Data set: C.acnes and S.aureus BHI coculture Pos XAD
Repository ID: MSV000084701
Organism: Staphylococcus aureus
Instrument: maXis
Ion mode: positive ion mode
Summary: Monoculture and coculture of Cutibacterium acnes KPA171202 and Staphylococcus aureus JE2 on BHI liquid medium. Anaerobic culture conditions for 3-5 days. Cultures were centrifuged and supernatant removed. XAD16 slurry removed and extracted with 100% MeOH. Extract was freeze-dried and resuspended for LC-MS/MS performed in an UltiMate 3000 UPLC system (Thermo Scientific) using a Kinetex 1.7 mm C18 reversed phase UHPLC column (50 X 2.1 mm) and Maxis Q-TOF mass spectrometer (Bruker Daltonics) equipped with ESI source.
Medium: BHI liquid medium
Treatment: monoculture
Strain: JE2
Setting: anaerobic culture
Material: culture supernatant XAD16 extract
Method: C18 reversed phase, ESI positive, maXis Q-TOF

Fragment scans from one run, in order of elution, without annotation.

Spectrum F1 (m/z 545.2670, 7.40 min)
101.0621 12
116.0699 79
133.0845 27
136.0775 22
147.1027 12
153.0975 11
155.0792 17
177.1119 39
191.1317 10
198.0955 9
199.0933 12
203.1028 12
205.0947 13
207.1069 17
211.1080 67
211.1451 9
213.1149 12
215.1382 19
229.1484 13
231.1164 9
233.1272 32
244.0929 37
244.1261 18
261.1301 10
261.1584 10
267.2022 10
279.1375 13
302.1357 9
303.1005 11
343.1629 36
344.1690 9
376.1815 17
426.2119 11
448.2779 22
454.1915 100
455.1977 26

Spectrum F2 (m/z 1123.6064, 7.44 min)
227.1001 7
229.1173 6
245.1123 4
247.1233 4
295.1655 41
296.1676 7
314.1837 8
342.1770 6
344.1806 68
345.1828 11
392.2159 53
393.2166 11
454.2281 12
455.2590 12
472.2396 40
473.2442 8
486.2686 6
511.2897 32
512.2905 10
539.2855 100
540.2888 39
541.2882 7
583.3231 46
584.3259 19
585.3282 7
624.3737 9
652.3697 81
653.3724 38
654.3749 8
669.3971 7
780.4280 32
781.4265 14
782.4391 4
926.5007 6
927.5029 4

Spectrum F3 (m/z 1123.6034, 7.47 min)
227.1027 9
229.1179 6
247.1292 6
295.1639 50
296.1679 7
314.1861 10
342.1802 8
344.1794 68
345.1834 9
392.2169 49
393.2206 12
454.2266 15
455.2186 9
455.2624 15
472.2370 29
473.2415 9
486.2683 5
511.2907 28
512.2944 10
539.2858 100
540.2877 32
541.2918 9
583.3214 47
584.3276 15
585.3197 7
624.3765 7
652.3688 79
653.3743 34
654.3830 5
669.3958 7
780.4294 27
781.4365 13
782.4333 4

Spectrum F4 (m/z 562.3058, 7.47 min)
126.0548 11
133.0851 24
170.1136 18
177.1103 13
183.1472 11
195.1144 16
199.1061 58
213.1102 11
217.1335 40
227.1029 88
228.1061 17
229.1177 33
229.1534 18
230.1155 12
245.1276 100
246.1278 18
247.1286 16
295.1646 89
296.1620 16
326.1679 21
342.1810 38
344.1794 96
345.1838 14
358.2136 44
359.2080 11
375.2347 11
392.2172 43
393.2236 11
454.2217 18
455.2607 52
456.2661 16
472.2954 21
486.2678 39
511.2851 19
539.2885 27
555.3188 10

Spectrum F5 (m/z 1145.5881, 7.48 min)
215.1358 1
227.0990 1
229.1505 4
230.1168 1
244.1282 2
245.1117 4
261.1175 1
295.1645 2
314.1757 1
314.2000 1
326.2040 2
344.1796 5
376.1832 2
383.2256 2
392.2279 1
393.2261 1
455.2295 2
472.2401 2
473.2667 1
539.2845 4
540.2809 2
541.2899 2
557.3313 1
583.3237 4
584.3311 2
652.3731 3
653.3670 3
670.3938 2
773.3682 2
780.4476 1
781.4254 1
782.4271 1
827.4450 1
828.4437 1
1046.5098 2
1145.5894 100

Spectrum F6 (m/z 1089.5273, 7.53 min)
211.1449 8
229.1544 15
230.1239 4
233.1273 20
244.0877 7
244.1306 4
245.1149 6
261.1225 64
262.1282 9
279.1353 9
326.2003 4
343.1657 6
344.1773 10
373.1714 8
376.1857 100
377.1886 27
378.1982 5
383.2229 4
436.1783 6
440.2575 5
454.1931 53
455.1941 17
489.2666 14
556.2412 4
573.2716 13
583.3119 8
601.2621 75
602.2604 23
603.2676 8
638.3438 5
686.3444 4
714.3490 46
715.3525 18
716.3436 4
827.4443 4
1089.5292 4

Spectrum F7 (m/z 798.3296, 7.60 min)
133.0885 3
169.1325 2
183.1472 3
187.0986 2
203.1022 5
213.0408 3
215.1457 3
229.1546 15
230.1185 3
244.1282 8
245.1199 4
295.1593 4
326.1475 3
326.2069 2
335.1436 14
336.1526 2
337.2251 2
345.1833 3
363.1466 5
372.1493 3
382.1460 10
388.1483 3
411.1852 4
437.1923 38
438.2007 6
453.2410 2
459.1842 32
460.1877 9
528.2238 3
556.2004 5
574.2109 16
575.2173 4
596.2413 3
711.2959 3
712.3007 2
798.3271 100

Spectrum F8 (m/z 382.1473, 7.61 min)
95.0854 5
115.0370 5
116.0714 9
120.0832 5
131.0327 4
149.0667 5
151.0463 5
155.0283 5
155.0779 5
157.1013 7
169.0857 6
178.1338 5
183.1111 5
195.0717 5
205.0927 7
207.1108 22
208.1168 5
213.0343 100
214.0387 7
225.1668 5
229.1697 5
234.0678 4
235.0752 5
235.1033 5
241.1163 5
251.0785 5
256.0622 6
275.1495 5
277.1146 7
291.1660 8
319.1492 4
335.1441 30
337.1134 5
337.1461 5
367.1625 5
382.1471 11

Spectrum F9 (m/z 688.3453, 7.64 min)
116.0711 12
177.1108 5
183.1490 69
184.1523 6
211.1433 61
212.1465 7
229.1550 18
268.0716 30
269.0751 6
326.2046 17
327.2088 7
335.1487 100
336.1549 21
337.1520 6
363.1444 59
364.1471 14
460.1995 8

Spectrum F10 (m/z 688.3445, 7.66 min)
116.0710 6
133.0862 4
177.1119 5
183.1483 60
184.1525 6
211.1434 60
212.1467 5
229.1543 16
244.1314 5
268.0707 29
269.0712 5
326.2059 16
327.2077 4
335.1497 100
336.1519 14
363.1443 58
364.1482 10
460.1942 8
579.2792 5

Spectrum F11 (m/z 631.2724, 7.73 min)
147.0769 8
183.0922 10
184.0748 22
188.0697 8
229.0966 100
229.1526 10
230.1013 16
241.0815 10
255.1506 6
258.1079 19
259.1056 4
276.1196 6
356.1596 5
485.2024 4

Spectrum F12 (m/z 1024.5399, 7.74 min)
148.0601 5
209.0914 7
229.1533 11
230.1146 10
244.1277 6
245.1109 73
246.1154 9
295.1631 65
296.1669 9
314.1830 22
315.1795 4
342.1847 11
344.1797 11
355.1579 19
356.1441 12
373.1704 19
392.2178 64
393.2228 19
427.2676 7
455.2621 17
472.2845 5
486.2590 11
511.2906 29
512.3000 15
539.2866 100
540.2892 32
541.2952 5
583.3255 51
584.3312 19
585.3353 5
652.3735 52
653.3776 22
780.4250 14
781.4367 11
827.4284 14
828.4268 6

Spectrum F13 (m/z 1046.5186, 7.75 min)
184.1080 3
211.1394 3
227.1010 3
229.0942 3
229.1518 7
230.1056 4
244.1270 7
245.1129 10
274.0879 7
292.1004 5
295.1614 4
320.1506 2
326.1678 3
328.2168 2
329.1691 3
344.1416 3
344.1811 11
373.1677 5
376.1817 4
392.2101 3
408.1788 2
440.2417 4
455.2654 2
511.3014 2
512.2369 2
583.3195 8
584.3195 3
638.3561 3
653.3753 6
689.2717 2
710.3094 3
791.4077 2
827.4095 3
926.5065 2
1044.5543 3
1046.5204 100

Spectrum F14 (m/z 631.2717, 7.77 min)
130.0518 5
147.0757 6
183.0901 10
184.0749 22
223.0697 4
229.0963 100
229.1510 6
230.1024 9
231.1104 4
241.0820 10
255.1469 5
258.1061 22
259.1087 5
276.1156 7
283.1449 6
356.1546 6
485.2055 5

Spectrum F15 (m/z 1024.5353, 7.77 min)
209.0900 5
244.1257 5
245.1128 66
246.1142 9
295.1631 74
296.1668 12
314.1836 18
315.1905 6
342.1860 11
343.1812 5
355.1591 16
356.1526 13
373.1733 24
374.1691 5
392.2163 87
393.2183 16
427.2641 8
455.2621 21
456.2686 7
472.2888 11
486.2610 11
511.2907 33
512.2994 14
539.2838 100
540.2922 44
541.2903 6
583.3217 52
584.3278 19
624.3740 9
652.3698 65
653.3749 28
654.3755 6
780.4296 19
781.4321 9
827.4301 9
828.4340 6

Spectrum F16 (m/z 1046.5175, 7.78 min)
186.0711 2
204.0901 1
211.1482 2
212.1041 4
215.1361 3
227.1025 5
229.0969 2
229.1207 2
229.1539 5
230.1114 3
230.1639 2
233.1256 2
244.1354 3
245.1139 8
247.1324 2
274.0919 6
275.0963 2
279.1353 2
320.1649 2
326.2052 5
344.1791 8
355.1589 2
392.2220 2
440.2508 2
455.2472 2
530.2402 3
539.2830 2
540.2891 3
549.2648 2
550.2517 2
583.3282 6
584.3240 2
653.3886 3
726.3641 2
828.4507 1
1046.5170 100

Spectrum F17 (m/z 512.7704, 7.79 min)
116.0740 9
120.0789 6
170.1179 7
171.1497 4
188.0654 4
209.0910 10
217.1327 13
227.0947 5
229.1615 8
233.1678 5
243.1319 5
245.1140 100
246.1246 8
283.1269 16
284.1386 8
294.1646 6
295.1649 35
296.1658 5
314.1863 7
342.1797 15
355.1643 5
358.2131 10
380.1338 5
392.2168 8
455.2592 12
472.2861 8
486.2700 11
511.2123 4

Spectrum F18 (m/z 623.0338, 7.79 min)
229.1510 5
269.9379 4
287.9500 5
289.9404 6
331.9522 10
333.9537 6
351.9644 9
353.9528 4
373.9597 4
379.2209 7
391.9741 6
393.9694 23
395.9610 5
413.9756 15
415.9706 16
455.9856 18
457.9806 6
475.9929 21
477.9884 37
478.9896 4
540.0055 100
541.0088 13
558.0183 33
623.0311 100

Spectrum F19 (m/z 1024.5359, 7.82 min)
148.0602 7
209.0905 5
242.1505 4
245.1131 61
295.1648 78
296.1680 15
314.1834 18
315.1876 4
342.1793 15
355.1595 19
356.1484 10
373.1712 26
392.2165 77
393.2209 20
427.2696 5
455.2667 15
456.2677 4
472.2914 7
486.2615 10
487.2687 4
511.2917 34
512.2914 13
539.2852 100
540.2896 31
541.2923 5
583.3232 48
584.3269 14
624.3743 5
652.3698 56
653.3753 26
654.3812 7
669.3913 6
780.4315 15
781.4360 10
827.4301 9

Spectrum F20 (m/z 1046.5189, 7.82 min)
177.1138 1
197.0406 1
211.1443 1
229.1571 1
230.1108 2
244.1263 2
245.1123 3
274.0919 3
295.1699 1
326.1678 1
341.1741 1
344.1778 4
355.1591 1
373.1707 1
383.2316 1
440.2456 1
455.2604 1
485.1916 1
491.2223 1
511.2847 1
530.2351 1
539.2821 1
540.2886 1
541.2961 1
583.3123 2
584.3257 2
631.2632 1
652.3712 2
653.3709 3
672.2781 1
827.4255 1
850.4086 1
918.4796 1
918.5101 1
1043.5087 1
1046.5186 100

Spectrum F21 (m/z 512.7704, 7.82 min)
102.0566 4
116.0708 9
120.0791 6
167.1176 5
170.1171 5
171.1482 5
181.1002 4
199.1396 4
209.0930 10
217.1321 27
218.1319 5
227.1035 6
229.1559 6
230.1186 6
233.1642 8
245.1132 100
246.1174 12
283.1274 10
284.1344 6
295.1654 33
296.1685 5
314.1926 4
342.1779 20
343.1816 6
355.1650 10
356.1530 6
358.2098 14
375.2395 9
392.2144 8
427.2717 9
455.2604 19
456.2664 7
472.2877 9
486.2702 8
487.2706 9

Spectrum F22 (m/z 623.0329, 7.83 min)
229.1534 5
269.9344 5
289.9416 9
290.9255 4
291.9394 5
331.9566 8
351.9584 5
353.9534 5
379.2204 6
393.9701 15
413.9758 17
415.9743 14
455.9860 20
475.9949 18
477.9907 31
540.0057 100
541.0042 12
558.0138 33
623.0315 89

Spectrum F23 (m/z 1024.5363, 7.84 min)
148.0603 10
209.0908 6
245.1129 58
246.1153 5
295.1640 90
296.1679 16
314.1861 18
342.1794 12
355.1608 24
356.1458 13
373.1706 23
374.1745 6
392.2182 83
393.2223 19
427.2676 8
455.2652 16
456.2646 7
469.2331 5
472.2913 5
486.2615 8
511.2895 41
512.2930 12
539.2856 100
540.2898 34
541.2956 7
583.3234 51
584.3254 22
585.3323 5
624.3751 8
652.3717 66
653.3728 28
654.3747 5
669.3929 7
780.4309 20
781.4443 10
827.4355 6

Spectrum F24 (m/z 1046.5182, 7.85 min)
148.0611 1
167.0349 1
204.0857 1
211.1458 1
212.1039 1
215.1402 1
229.1576 2
243.1359 1
244.1292 1
245.1133 3
274.0883 2
292.0971 1
295.1658 1
344.1809 1
345.1914 1
355.1683 1
373.1683 1
383.2224 1
392.2174 1
455.2662 1
456.2765 1
495.1852 1
512.2965 1
539.2844 1
540.2863 1
583.3342 1
584.3135 1
652.3682 1
653.3827 1
802.3969 1
827.4396 1
828.4257 1
849.4197 1
850.4241 1
917.4869 1
1046.5192 100

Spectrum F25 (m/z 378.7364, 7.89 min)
120.0814 5
147.0764 5
169.1340 8
176.1429 100
177.1464 17
227.1039 8
244.1281 12
289.2279 9
317.2230 20
318.2229 5

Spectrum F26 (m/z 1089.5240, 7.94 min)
229.1505 6
233.1290 26
234.1250 5
244.0913 5
244.1267 6
245.1119 5
261.1235 29
262.1225 10
344.1760 11
374.2089 8
376.1883 100
377.1880 15
426.2010 4
454.1931 45
455.1932 9
489.2705 8
573.2629 4
574.2681 6
601.2597 53
602.2655 22
603.2697 4
714.3412 31
715.3427 8

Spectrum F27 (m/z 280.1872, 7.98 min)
97.0951 4
118.0687 10
140.0699 6
151.1123 5
157.9920 4
163.1177 10
167.1175 7
178.1042 6
186.0985 6
205.0759 12
208.0479 5
233.0717 18
234.0630 5
235.0719 4
236.0613 4
251.0811 100
252.0818 17

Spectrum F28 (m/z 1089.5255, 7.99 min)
211.1438 4
229.1538 11
233.1284 15
234.1317 5
244.1247 7
261.1217 29
262.1283 8
279.1273 5
341.1708 5
343.1568 5
344.1758 5
376.1853 100
377.1900 14
378.1917 4
426.2089 5
454.1928 33
455.1967 10
489.2658 11
490.2712 6
573.2614 4
583.3290 4
601.2622 52
602.2636 19
603.2676 5
686.3446 7
714.3474 29
715.3428 9
1089.5225 7

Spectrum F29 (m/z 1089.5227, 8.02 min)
211.1418 7
215.1373 10
229.1495 13
230.1554 7
233.1264 18
234.1337 9
244.0994 7
244.1347 7
245.1111 14
261.1219 54
261.1585 6
262.1230 9
279.1344 12
302.1701 6
326.2043 7
341.1818 7
344.1743 11
376.1859 100
377.1898 14
440.2524 9
454.1905 72
455.1992 13
489.2599 7
573.2701 7
574.2612 5
584.2513 5
601.2606 79
602.2670 21
603.2661 7
638.3573 5
696.3441 5
714.3497 40
715.3368 17
716.3627 6
974.4479 7
1089.5283 7

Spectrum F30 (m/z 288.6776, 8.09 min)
110.0708 47
115.0778 5
116.0706 35
127.0810 6
128.1402 5
138.0672 7
146.0541 8
155.0929 6
160.0812 8
161.1021 5
169.0665 5
171.0756 5
175.0772 5
175.1074 5
178.0863 8
178.1354 21
179.1335 4
180.1048 5
213.0584 8
223.1103 7
223.1571 40
224.1633 7
231.1699 5
234.1455 5
241.1294 11
242.0849 6
245.1613 5
249.1840 100
250.1902 5
251.1499 33
252.1493 6
287.1245 7

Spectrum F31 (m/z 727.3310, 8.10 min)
120.0808 16
183.1485 28
187.1084 9
195.0787 9
197.1262 14
205.0825 10
211.1459 71
212.1501 11
215.1372 18
227.1060 10
228.1323 10
229.1544 100
230.1115 11
230.1597 17
239.1356 9
244.1293 29
245.1115 25
272.1604 12
318.1453 11
326.2053 63
333.2061 12
334.1078 12
342.1834 10
357.2132 10
374.1632 75
375.1606 21
402.1610 48
403.1619 12
440.2585 16
441.2570 10
455.2601 13
499.2023 19
500.2124 12
612.2927 10
724.2780 10
725.3684 11

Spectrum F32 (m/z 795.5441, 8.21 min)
116.0717 4
130.0513 4
147.0806 4
183.1493 7
209.1006 3
211.1409 6
212.1026 7
215.1414 4
229.1527 15
230.1107 8
233.1333 3
243.1282 4
244.1260 4
245.1120 4
263.1447 3
289.0863 3
356.1521 4
357.2075 3
378.1583 3
411.1784 3
425.2520 3
431.2284 3
437.1960 3
453.1433 3
466.1979 3
473.2789 6
511.2123 3
528.1882 3
528.2850 3
563.2924 3
629.3463 3
792.3015 5
793.2817 4
793.3181 5
793.4375 5
795.5428 100

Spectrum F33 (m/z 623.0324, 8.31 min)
269.9370 5
287.9477 7
289.9447 9
290.9295 5
329.9612 7
331.9508 12
333.9462 5
351.9573 9
353.9553 4
373.9629 7
393.9691 27
395.9608 5
413.9757 17
415.9697 16
416.9564 4
455.9835 24
457.9826 6
475.9945 24
477.9867 41
478.9929 4
540.0049 100
541.0121 13
558.0177 32
559.0177 5
623.0306 91

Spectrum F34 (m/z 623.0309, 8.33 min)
125.9951 4
204.9730 5
229.1575 5
247.9299 4
287.9485 4
289.9439 7
329.9553 7
331.9550 13
333.9482 4
349.9594 4
351.9557 6
353.9545 8
373.9623 8
391.9710 5
393.9706 23
395.9664 5
411.9799 5
413.9762 14
415.9684 16
455.9876 20
457.9816 7
475.9926 27
477.9900 45
478.9879 5
540.0056 100
541.0086 14
558.0144 36
623.0315 89

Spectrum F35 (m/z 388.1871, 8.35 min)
120.0827 7
130.0644 26
144.0789 6
146.0616 15
156.0819 10
159.0934 6
170.0540 8
171.0099 8
183.0898 30
184.0749 100
185.0792 18
188.0711 14
194.0582 8
196.0751 4
199.0857 4
211.1618 4
213.1295 4
222.0591 5
228.1011 5
229.0966 52
230.0997 11
255.1041 5

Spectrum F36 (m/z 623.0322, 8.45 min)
125.9934 4
229.1519 6
269.9371 4
287.9480 5
331.9561 9
333.9469 3
351.9607 7
373.9630 4
393.9695 16
413.9756 13
414.9704 4
415.9724 13
455.9873 16
457.9810 6
475.9928 16
477.9877 37
540.0051 76
541.0115 14
558.0167 29
623.0318 100

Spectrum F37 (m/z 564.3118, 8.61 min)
101.0725 8
120.0726 9
120.0834 13
132.0987 9
147.0712 9
171.1488 9
174.1267 26
198.1215 9
199.1072 9
217.1309 8
227.1100 14
242.1457 9
245.1122 100
246.1128 29
259.0840 8
269.1338 11
273.1979 21
282.2791 51
293.2028 11
299.3026 30
301.1325 10
301.1889 11
309.3245 23
310.3110 52
311.3111 10
322.0961 9
327.3402 18
336.1555 9
342.1791 31
343.1887 12
358.2172 11
427.2663 19
455.2614 18
456.2687 11
472.2900 13
486.2601 10

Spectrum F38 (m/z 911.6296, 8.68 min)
123.1168 2
144.0786 2
166.0978 4
175.1336 2
183.1507 2
209.1295 2
225.1761 2
229.1115 4
229.1546 6
230.1122 3
230.1663 2
233.9878 2
244.1340 2
245.1169 4
291.2143 2
293.1176 2
296.1206 2
308.1226 2
309.0952 2
323.1316 2
326.1904 2
370.1280 3
372.1864 2
375.1480 2
439.3074 3
448.2007 2
478.1989 2
538.0735 2
563.1304 2
587.5601 2
612.2681 2
685.1575 2
767.8776 2
909.3842 2
909.4709 2
911.6281 100

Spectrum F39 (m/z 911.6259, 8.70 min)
111.0371 2
140.9117 2
141.0058 2
176.1324 2
177.1374 2
185.0955 2
215.1376 2
225.0922 2
226.1216 2
227.0934 2
229.1539 3
244.1251 4
245.1280 4
263.0515 3
300.1529 3
310.0844 2
316.1784 3
320.1715 3
324.1343 2
326.1996 4
339.1309 2
344.1881 2
345.1986 2
351.2023 3
359.2124 2
388.1317 2
411.1529 2
429.2168 2
441.2202 4
444.1723 2
533.1953 3
587.5405 4
623.2592 2
638.2944 2
908.4756 2
911.6284 100

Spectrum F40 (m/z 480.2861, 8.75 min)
103.1241 6
120.0843 16
129.0739 6
132.0132 10
159.0537 7
165.0604 7
167.0800 6
173.0904 7
174.1267 66
175.1295 12
176.1441 6
179.9750 6
188.1420 100
189.1415 17
190.1629 7
197.1308 8
215.0528 6
229.1541 7
231.1113 7
237.1520 6
249.0662 6
250.1469 7
263.1278 6
265.1187 7
271.1098 6
279.0718 7
287.2098 34
288.2231 7
301.1629 6
310.1377 6
316.1033 6
321.1529 9
415.2005 9
434.2031 6
441.2075 6
478.2495 7
